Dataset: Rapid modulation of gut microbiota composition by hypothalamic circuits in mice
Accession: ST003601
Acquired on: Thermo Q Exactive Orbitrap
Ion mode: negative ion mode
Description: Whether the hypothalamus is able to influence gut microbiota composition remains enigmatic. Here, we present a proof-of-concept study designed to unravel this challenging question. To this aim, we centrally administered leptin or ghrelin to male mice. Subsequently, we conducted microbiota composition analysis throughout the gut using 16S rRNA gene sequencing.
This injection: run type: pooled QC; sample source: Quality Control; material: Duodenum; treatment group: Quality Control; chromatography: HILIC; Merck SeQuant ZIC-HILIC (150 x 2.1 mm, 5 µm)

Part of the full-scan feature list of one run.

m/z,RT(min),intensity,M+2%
457.267,8.56,1.6e5,-
528.303,8.56,1.3e5,-
544.335,8.56,1.2e5,-
433.212,8.56,1.2e5,-
497.075,8.56,1.1e5,-
571.346,8.56,1.1e5,-
229.004,8.56,1.0e5,-
217.120,8.56,9.3e4,-
285.083,8.56,8.9e4,-
127.016,8.56,8.8e4,-
406.198,8.56,8.5e4,-
193.037,8.56,7.9e4,-
826.563,8.56,7.4e4,-
92.976,8.56,7.3e4,-
168.982,8.56,5.9e4,-
181.038,8.56,3.8e4,-
163.041,8.56,3.7e4,-
322.154,8.61,8.5e5,-
400.165,8.61,5.9e5,-
242.052,8.61,4.8e5,-
289.069,8.61,4.8e5,-
211.029,8.61,3.5e5,-
272.062,8.61,3.0e5,-
135.972,8.61,2.7e5,-
442.267,8.61,2.1e5,-
82.955,8.61,2.1e5,-
182.998,8.61,1.5e5,-
528.238,8.61,1.2e5,-
80.966,8.61,1.2e5,-
232.932,8.61,9.3e4,-
121.031,8.61,9.2e4,-
98.950,8.61,6.8e4,-
128.961,8.61,6.6e4,-
72.993,8.61,6.2e4,-
84.010,8.61,5.4e4,-
109.042,8.61,3.6e4,-
468.283,8.67,8.9e5,-
296.617,8.67,5.1e5,-
68.996,8.67,4.7e5,-
224.024,8.67,4.4e5,-
